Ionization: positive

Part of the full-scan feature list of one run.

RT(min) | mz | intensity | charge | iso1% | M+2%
16.29 | 734.743 | 3.1e1 | - | - | -
16.29 | 511.490 | 2.6e1 | - | - | -
16.29 | 397.282 | 2.2e1 | - | - | -
16.29 | 458.464 | 1.7e1 | - | - | -
16.29 | 478.419 | 1.6e1 | - | - | -
16.30 | 537.503 | 4.4e1 | - | - | -
16.30 | 338.331 | 4.4e1 | - | - | -
16.30 | 665.653 | 4.1e1 | - | - | -
16.30 | 662.642 | 7.2e1 | - | - | -
16.30 | 609.592 | 6.2e1 | - | - | -
16.30 | 674.641 | 5.9e1 | - | - | -
16.30 | 628.558 | 5.5e1 | - | - | -
16.30 | 512.506 | 5.4e1 | - | - | -
16.30 | 631.561 | 4.0e1 | - | - | -
16.30 | 547.500 | 2.4e1 | - | - | -
16.30 | 533.479 | 2.1e1 | - | - | -
16.30 | 529.531 | 1.8e1 | - | - | -
16.30 | 447.899 | 1.5e1 | - | - | -
16.31 | 624.625 | 7.4e1 | - | - | -
16.31 | 678.651 | 5.6e1 | - | - | -
16.31 | 635.600 | 5.6e1 | - | - | -
16.31 | 633.599 | 5.2e1 | - | - | -
16.31 | 589.532 | 5.1e1 | - | - | -
16.31 | 730.698 | 2.2e1 | - | - | -
16.31 | 575.391 | 1.8e1 | - | - | -
16.31 | 493.450 | 1.5e1 | - | - | -
16.32 | 605.557 | 6.0e1 | - | - | -
16.32 | 577.529 | 5.9e1 | - | - | -
16.32 | 645.591 | 4.7e1 | - | - | -
16.32 | 673.605 | 3.6e1 | - | - | -
16.32 | 541.533 | 3.1e1 | - | - | -
16.32 | 742.693 | 2.2e1 | - | - | -
16.33 | 693.677 | 3.4e1 | - | - | -
16.33 | 770.805 | 2.9e1 | - | - | -
16.33 | 184.983 | 2.4e1 | - | - | -
16.34 | 650.631 | 7.4e1 | - | - | -
16.34 | 560.504 | 5.7e1 | - | - | -
16.34 | 614.542 | 5.3e1 | - | - | -
16.34 | 532.471 | 4.3e1 | - | - | -
16.34 | 637.624 | 4.3e1 | - | - | -
16.34 | 528.517 | 3.1e1 | - | - | -
16.34 | 718.713 | 3.0e1 | - | - | -
16.34 | 758.722 | 2.3e1 | - | - | -
16.34 | 355.272 | 1.7e1 | - | - | -
16.35 | 648.620 | 8.3e1 | - | - | -
16.35 | 690.669 | 6.5e1 | - | - | -
16.35 | 706.696 | 4.3e1 | - | - | -
16.35 | 547.486 | 3.2e1 | - | - | -
16.35 | 721.710 | 2.7e1 | - | - | -
16.35 | 726.675 | 2.3e1 | - | - | -
16.35 | 111.515 | 2.3e1 | - | - | -
16.35 | 630.578 | 7.5e1 | - | - | -
16.35 | 621.595 | 5.9e1 | - | - | -
16.35 | 623.605 | 5.3e1 | - | - | -
16.35 | 684.613 | 3.1e1 | - | - | -
16.35 | 103.955 | 2.9e1 | - | - | -
16.36 | 687.623 | 3.2e1 | - | - | -
16.36 | 541.541 | 3.0e1 | - | - | -
16.36 | 484.473 | 2.7e1 | - | - | -
16.36 | 186.144 | 1.9e1 | - | - | -
16.37 | 732.709 | 3.1e1 | - | - | -
16.37 | 714.652 | 2.9e1 | - | - | -
16.37 | 143.064 | 2.8e1 | - | - | -
16.37 | 393.292 | 1.7e1 | - | - | -
16.37 | 766.731 | 1.6e1 | - | - | -
16.37 | 115.082 | 1.5e1 | - | - | -
16.38 | 593.559 | 6.1e1 | - | - | -
16.38 | 534.483 | 6.0e1 | 1 | 46 | -
16.38 | 600.521 | 5.4e1 | - | - | -
16.38 | 591.550 | 5.4e1 | - | - | -
16.38 | 718.693 | 4.7e1 | - | - | -
16.38 | 694.683 | 3.9e1 | - | - | -
16.38 | 494.460 | 3.4e1 | - | - | -
16.38 | 559.483 | 2.7e1 | - | - | -
16.38 | 533.464 | 2.4e1 | - | - | -
16.38 | 474.294 | 2.3e1 | - | - | -
16.39 | 536.496 | 7.2e1 | - | - | -
16.39 | 642.571 | 5.8e1 | - | - | -
16.39 | 573.489 | 4.3e1 | - | - | -
16.39 | 566.881 | 3.4e1 | - | - | -
16.39 | 697.634 | 2.2e1 | - | - | -
16.39 | 663.439 | 1.8e1 | - | - | -
16.40 | 537.503 | 4.9e1 | - | - | -
16.40 | 556.568 | 4.2e1 | - | - | -
16.40 | 520.474 | 4.0e1 | - | - | -
16.40 | 708.690 | 3.8e1 | - | - | -
16.40 | 597.603 | 3.7e1 | - | - | -
16.40 | 615.537 | 3.5e1 | - | - | -
16.40 | 671.594 | 3.3e1 | - | - | -
16.40 | 881.587 | 2.0e1 | - | - | -
16.40 | 458.451 | 1.4e1 | - | - | -
16.41 | 650.643 | 7.6e1 | - | - | -
16.41 | 560.502 | 5.9e1 | - | - | -
16.41 | 647.618 | 5.1e1 | - | - | -
16.41 | 555.553 | 4.1e1 | - | - | -
16.41 | 663.647 | 3.8e1 | - | - | -
16.41 | 720.710 | 2.7e1 | - | - | -
16.41 | 685.614 | 2.6e1 | - | - | -
16.41 | 100.502 | 2.0e1 | - | - | -
16.41 | 505.433 | 1.4e1 | - | - | -
16.41 | 660.623 | 6.5e1 | - | - | -
16.41 | 692.688 | 5.6e1 | - | - | -
16.41 | 637.630 | 4.9e1 | - | - | -
16.41 | 508.470 | 4.8e1 | - | - | -
16.41 | 617.567 | 4.6e1 | - | - | -
16.41 | 184.980 | 3.4e1 | - | - | -
16.41 | 585.489 | 2.7e1 | - | - | -
16.41 | 756.708 | 2.1e1 | - | - | -
16.41 | 796.749 | 1.4e1 | - | - | -
16.42 | 590.539 | 8.2e1 | - | - | -
16.42 | 658.608 | 6.1e1 | - | - | -
16.42 | 265.957 | 5.5e1 | - | - | -
16.42 | 656.592 | 5.2e1 | - | - | -
16.42 | 601.534 | 3.8e1 | - | - | -
16.42 | 506.452 | 3.7e1 | - | - | -
16.42 | 115.086 | 1.9e1 | - | - | -
16.42 | 469.915 | 1.8e1 | - | - | -
16.42 | 754.684 | 1.6e1 | - | - | -
16.43 | 632.588 | 8.1e1 | - | - | -
16.43 | 540.525 | 7.4e1 | - | - | -
16.43 | 430.899 | 6.6e1 | - | - | -
16.43 | 633.603 | 5.4e1 | - | - | -
16.43 | 700.656 | 3.6e1 | - | - | -
16.43 | 558.477 | 3.1e1 | - | - | -
16.43 | 518.454 | 3.0e1 | - | - | -
16.43 | 139.985 | 1.9e1 | - | - | -
16.44 | 546.487 | 4.4e1 | - | - | -
16.44 | 716.694 | 3.7e1 | - | - | -
16.44 | 441.333 | 3.3e1 | - | - | -
16.44 | 679.675 | 2.7e1 | - | - | -
16.44 | 698.614 | 2.4e1 | - | - | -
16.44 | 655.562 | 2.2e1 | - | - | -
16.44 | 105.953 | 1.4e1 | - | - | -
16.45 | 588.534 | 7.2e1 | - | - | -
16.45 | 644.596 | 6.5e1 | - | - | -
16.45 | 556.557 | 5.1e1 | - | - | -
16.45 | 575.515 | 4.9e1 | - | - | -
16.45 | 663.629 | 4.7e1 | - | - | -
16.45 | 496.477 | 4.6e1 | - | - | -
16.45 | 704.690 | 4.3e1 | - | - | -
16.45 | 549.506 | 3.9e1 | - | - | -
16.45 | 661.619 | 3.6e1 | - | - | -
16.45 | 714.675 | 3.2e1 | - | - | -
16.45 | 480.443 | 3.0e1 | - | - | -
16.45 | 710.651 | 2.5e1 | - | - | -
16.45 | 421.326 | 1.6e1 | - | - | -
16.46 | 646.611 | 8.2e1 | - | - | -
16.46 | 567.552 | 5.5e1 | - | - | -
16.46 | 565.532 | 5.0e1 | - | - | -
16.46 | 649.631 | 4.2e1 | - | - | -
16.46 | 313.223 | 2.1e1 | - | - | -
16.46 | 468.448 | 1.8e1 | - | - | -
16.46 | 548.501 | 6.7e1 | - | - | -
16.46 | 595.577 | 6.4e1 | - | - | -
16.46 | 678.675 | 4.7e1 | - | - | -
16.46 | 566.873 | 3.5e1 | - | - | -
16.46 | 129.985 | 2.6e1 | - | - | -
16.46 | 517.444 | 1.9e1 | - | - | -
16.46 | 749.745 | 1.5e1 | - | - | -
16.47 | 607.576 | 7.4e1 | - | - | -
16.47 | 146.976 | 4.2e1 | - | - | -
16.47 | 413.266 | 4.1e1 | - | - | -
16.47 | 587.509 | 3.5e1 | - | - | -
16.47 | 535.494 | 3.1e1 | - | - | -
16.48 | 550.520 | 8.3e1 | - | - | -
16.48 | 664.654 | 6.6e1 | - | - | -
16.48 | 589.529 | 3.8e1 | - | - | -
16.48 | 511.487 | 3.4e1 | - | - | -
16.48 | 338.336 | 3.2e1 | - | - | -
16.48 | 509.471 | 2.2e1 | - | - | -
16.48 | 143.954 | 2.0e1 | - | - | -
16.48 | 469.904 | 2.0e1 | - | - | -
16.49 | 632.593 | 8.4e1 | - | - | -
16.49 | 593.563 | 6.8e1 | - | - | -
16.49 | 749.518 | 5.6e1 | - | - | -
16.49 | 584.593 | 3.8e1 | - | - | -
16.49 | 657.590 | 3.5e1 | - | - | -
16.49 | 744.570 | 2.5e1 | - | - | -
16.49 | 533.466 | 2.3e1 | - | - | -
16.49 | 326.871 | 1.8e1 | - | - | -
16.49 | 500.506 | 1.8e1 | - | - | -
16.50 | 688.649 | 5.4e1 | - | - | -
16.50 | 631.577 | 4.8e1 | - | - | -
16.50 | 643.578 | 4.0e1 | - | - | -
16.50 | 103.954 | 2.5e1 | - | - | -
16.50 | 717.692 | 2.1e1 | - | - | -
16.50 | 186.146 | 1.9e1 | - | - | -
16.50 | 605.876 | 1.6e1 | - | - | -
16.51 | 397.317 | 7.0e1 | - | - | -
16.51 | 157.080 | 6.8e1 | - | - | -
16.51 | 658.610 | 5.6e1 | - | - | -
16.51 | 628.553 | 5.2e1 | - | - | -
16.51 | 413.258 | 5.1e1 | - | - | -
16.51 | 551.520 | 4.9e1 | - | - | -
16.51 | 496.468 | 3.9e1 | 1 | 45 | -
16.51 | 634.858 | 3.6e1 | - | - | -
16.51 | 598.619 | 2.8e1 | - | - | -
16.51 | 515.357 | 1.9e1 | - | - | -
16.51 | 756.721 | 1.6e1 | - | - | -
16.51 | 170.090 | 1.4e1 | - | - | -
16.51 | 524.498 | 7.9e1 | - | - | -
16.51 | 492.445 | 2.8e1 | - | - | -
16.51 | 143.066 | 2.7e1 | - | - | -
16.51 | 514.508 | 2.5e1 | 1 | 49 | -
16.51 | 136.016 | 1.7e1 | - | - | -
16.52 | 676.656 | 6.7e1 | - | - | -
16.52 | 617.560 | 5.3e1 | - | - | -
16.52 | 705.505 | 4.3e1 | - | - | -
16.52 | 129.981 | 3.1e1 | - | - | -
16.52 | 507.457 | 2.4e1 | - | - | -
16.52 | 760.713 | 2.0e1 | - | - | -
16.52 | 186.143 | 1.7e1 | - | - | -
16.52 | 327.246 | 1.6e1 | - | - | -
16.53 | 685.603 | 3.1e1 | - | - | -
16.53 | 513.508 | 2.4e1 | - | - | -
16.53 | 530.449 | 2.2e1 | - | - | -
16.53 | 838.823 | 2.0e1 | - | - | -
16.53 | 727.672 | 1.5e1 | - | - | -
16.54 | 548.492 | 6.4e1 | - | - | -
16.54 | 565.534 | 6.0e1 | - | - | -
16.54 | 567.547 | 5.6e1 | - | - | -
16.54 | 628.562 | 5.2e1 | - | - | -
16.54 | 600.546 | 4.7e1 | - | - | -
16.54 | 629.553 | 4.1e1 | - | - | -
16.54 | 686.638 | 3.9e1 | - | - | -
16.54 | 705.495 | 3.2e1 | - | - | -
16.54 | 407.326 | 2.7e1 | - | - | -
16.54 | 401.930 | 2.6e1 | - | - | -
16.54 | 443.321 | 2.6e1 | - | - | -
16.54 | 357.257 | 1.6e1 | - | - | -
16.55 | 554.545 | 7.4e1 | - | - | -
16.55 | 621.596 | 6.3e1 | - | - | -
16.55 | 674.639 | 5.3e1 | - | - | -
16.55 | 546.486 | 4.1e1 | - | - | -
16.55 | 665.658 | 3.1e1 | - | - | -
16.55 | 641.554 | 3.1e1 | - | - | -
16.55 | 702.851 | 2.7e1 | - | - | -
16.55 | 530.817 | 1.8e1 | - | - | -
16.56 | 650.632 | 8.4e1 | - | - | -
16.56 | 562.510 | 7.9e1 | - | - | -
16.56 | 660.622 | 7.2e1 | - | - | -
16.56 | 617.552 | 4.8e1 | - | - | -
16.56 | 586.512 | 4.6e1 | - | - | -
16.57 | 619.573 | 6.3e1 | - | - | -
16.57 | 656.579 | 6.0e1 | - | - | -
16.57 | 642.586 | 5.7e1 | - | - | -
16.57 | 653.660 | 3.1e1 | - | - | -
16.57 | 490.420 | 1.4e1 | - | - | -
16.57 | 603.550 | 5.6e1 | - | - | -
16.57 | 508.474 | 4.6e1 | - | - | -
16.57 | 532.461 | 3.3e1 | - | - | -
16.57 | 143.062 | 2.6e1 | - | - | -
16.57 | 103.951 | 2.3e1 | - | - | -
16.57 | 385.265 | 1.6e1 | - | - | -
16.58 | 675.637 | 3.9e1 | - | - | -
16.58 | 561.496 | 3.9e1 | - | - | -
16.58 | 707.652 | 3.0e1 | - | - | -
16.58 | 470.453 | 2.5e1 | - | - | -
16.58 | 766.722 | 1.9e1 | - | - | -
16.59 | 690.667 | 5.4e1 | - | - | -
16.59 | 577.530 | 5.1e1 | - | - | -
16.59 | 601.522 | 4.4e1 | - | - | -
16.59 | 661.613 | 3.9e1 | - | - | -
16.59 | 698.641 | 2.5e1 | - | - | -
16.59 | 838.811 | 1.7e1 | - | - | -
16.59 | 304.962 | 1.6e1 | - | - | -
16.60 | 591.551 | 6.4e1 | - | - | -
16.60 | 583.581 | 3.8e1 | - | - | -
16.60 | 715.646 | 2.7e1 | - | - | -
16.60 | 243.938 | 2.0e1 | - | - | -
16.61 | 588.529 | 6.7e1 | - | - | -
16.61 | 672.614 | 4.9e1 | - | - | -
16.61 | 549.499 | 4.7e1 | - | - | -
16.61 | 520.472 | 4.5e1 | - | - | -
16.61 | 634.868 | 2.8e1 | - | - | -
16.61 | 541.548 | 2.5e1 | - | - | -
16.61 | 507.443 | 2.4e1 | - | - | -
16.62 | 362.919 | 5.4e1 | - | - | -
16.62 | 577.537 | 5.2e1 | - | - | -
16.62 | 589.529 | 4.5e1 | - | - | -
16.62 | 657.582 | 3.7e1 | - | - | -
16.62 | 469.912 | 3.3e1 | - | - | -
16.62 | 712.644 | 3.2e1 | - | - | -
16.62 | 655.585 | 3.1e1 | - | - | -
16.62 | 484.481 | 2.7e1 | - | - | -
16.62 | 514.523 | 2.2e1 | - | - | -
16.62 | 619.439 | 2.1e1 | - | - | -
16.62 | 401.929 | 2.0e1 | - | - | -
16.62 | 870.767 | 1.7e1 | - | - | -
16.62 | 471.340 | 1.7e1 | - | - | -
16.62 | 157.078 | 7.2e1 | - | - | -
16.62 | 678.659 | 5.5e1 | - | - | -
16.62 | 510.486 | 5.3e1 | - | - | -
16.62 | 529.388 | 4.8e1 | - | - | -
16.62 | 535.483 | 3.6e1 | - | - | -
16.62 | 542.546 | 3.2e1 | - | - | -
16.62 | 732.719 | 3.1e1 | - | - | -
16.62 | 516.429 | 2.3e1 | - | - | -
16.62 | 543.441 | 2.2e1 | - | - | -
16.62 | 673.863 | 1.4e1 | - | - | -
16.63 | 524.505 | 8.1e1 | - | - | -
16.63 | 562.517 | 7.6e1 | - | - | -
16.63 | 702.671 | 4.5e1 | - | - | -
16.63 | 589.540 | 3.8e1 | - | - | -
16.63 | 677.653 | 3.6e1 | - | - | -
16.63 | 702.849 | 3.3e1 | - | - | -
16.63 | 353.295 | 3.1e1 | - | - | -
16.63 | 357.256 | 2.0e1 | - | - | -
16.63 | 773.779 | 1.5e1 | - | - | -
16.64 | 644.585 | 6.7e1 | - | - | -
16.64 | 638.623 | 6.5e1 | - | - | -
16.64 | 605.561 | 6.4e1 | - | - | -
16.64 | 579.549 | 6.4e1 | - | - | -
16.64 | 555.553 | 3.3e1 | - | - | -
16.64 | 671.601 | 3.2e1 | - | - | -
16.64 | 738.681 | 1.6e1 | - | - | -
16.64 | 473.346 | 1.4e1 | - | - | -
16.65 | 616.562 | 8.1e1 | - | - | -
16.65 | 610.598 | 8.0e1 | - | - | -
16.65 | 658.603 | 7.2e1 | - | - | -
16.65 | 536.494 | 6.2e1 | - | - | -
16.65 | 614.541 | 5.4e1 | - | - | -
16.65 | 485.362 | 4.6e1 | - | - | -
16.65 | 441.340 | 4.3e1 | - | - | -
16.65 | 397.311 | 4.3e1 | - | - | -
16.65 | 551.516 | 3.8e1 | - | - | -
16.65 | 706.702 | 3.4e1 | - | - | -
16.65 | 587.518 | 3.2e1 | - | - | -
16.65 | 518.451 | 2.4e1 | - | - | -
16.65 | 492.436 | 2.1e1 | - | - | -
16.65 | 355.267 | 1.8e1 | - | - | -
16.65 | 739.674 | 1.6e1 | - | - | -
16.66 | 645.588 | 5.0e1 | - | - | -
16.66 | 688.648 | 4.9e1 | - | - | -
16.66 | 600.517 | 4.4e1 | - | - | -
16.66 | 631.565 | 4.3e1 | - | - | -
16.66 | 597.592 | 3.9e1 | - | - | -
16.66 | 700.645 | 3.5e1 | - | - | -
16.66 | 726.669 | 2.5e1 | - | - | -
16.66 | 531.458 | 2.2e1 | - | - | -
16.66 | 653.551 | 2.1e1 | - | - | -
16.66 | 186.145 | 2.1e1 | - | - | -
16.67 | 623.605 | 5.8e1 | - | - | -
16.67 | 593.556 | 5.7e1 | - | - | -
16.67 | 534.491 | 5.6e1 | - | - | -
16.67 | 628.572 | 4.5e1 | - | - | -
16.67 | 441.330 | 3.5e1 | - | - | -
16.67 | 341.256 | 2.8e1 | - | - | -
16.67 | 475.380 | 2.3e1 | - | - | -
16.67 | 136.020 | 2.0e1 | - | - | -
16.68 | 692.678 | 4.8e1 | - | - | -
16.68 | 539.524 | 4.5e1 | - | - | -
16.68 | 686.643 | 4.4e1 | - | - | -
16.68 | 687.634 | 3.2e1 | - | - | -
16.68 | 102.089 | 2.0e1 | - | - | -
16.68 | 103.954 | 2.3e1 | - | - | -
16.68 | 708.467 | 1.6e1 | - | - | -
16.69 | 158.960 | 8.3e1 | - | - | -
16.69 | 633.589 | 6.6e1 | - | - | -
16.69 | 429.232 | 4.7e1 | - | - | -
16.69 | 663.632 | 4.5e1 | - | - | -
16.69 | 553.533 | 4.5e1 | - | - | -
16.69 | 655.578 | 3.5e1 | - | - | -
16.69 | 146.980 | 3.3e1 | - | - | -
16.69 | 509.469 | 2.5e1 | - | - | -
16.69 | 683.602 | 2.4e1 | - | - | -
16.70 | 565.533 | 5.8e1 | - | - | -
16.70 | 581.564 | 5.3e1 | - | - | -
16.70 | 566.877 | 4.6e1 | - | - | -
16.70 | 661.630 | 4.4e1 | - | - | -
16.70 | 575.511 | 4.0e1 | - | - | -
16.70 | 668.585 | 3.9e1 | - | - | -
16.70 | 663.455 | 2.1e1 | - | - | -
16.71 | 610.161 | 6.4e1 | - | - | -
16.71 | 572.490 | 4.3e1 | - | - | -
16.71 | 496.467 | 3.9e1 | - | - | -
16.71 | 675.631 | 3.8e1 | - | - | -
16.71 | 689.643 | 3.4e1 | - | - | -
16.71 | 627.542 | 3.2e1 | - | - | -
16.71 | 482.450 | 2.8e1 | - | - | -
16.71 | 728.689 | 2.6e1 | - | - | -
16.71 | 663.425 | 2.0e1 | - | - | -
16.71 | 838.826 | 2.0e1 | - | - | -
16.72 | 676.656 | 6.9e1 | - | - | -
16.72 | 560.510 | 4.4e1 | - | - | -
16.72 | 698.626 | 3.9e1 | - | - | -
16.72 | 573.496 | 3.8e1 | - | - | -
16.72 | 624.174 | 3.4e1 | - | - | -
16.72 | 570.475 | 2.4e1 | - | - | -
16.72 | 502.447 | 1.9e1 | - | - | -
16.73 | 602.544 | 6.7e1 | - | - | -
16.73 | 540.530 | 6.5e1 | - | - | -
16.73 | 600.530 | 5.1e1 | - | - | -
16.73 | 615.558 | 3.8e1 | - | - | -
16.73 | 462.840 | 1.4e1 | - | - | -
16.73 | 265.958 | 6.8e1 | - | - | -
16.73 | 362.919 | 6.0e1 | - | - | -
16.73 | 565.525 | 4.8e1 | - | - | -
16.73 | 570.565 | 4.7e1 | - | - | -
16.73 | 586.508 | 4.2e1 | - | - | -
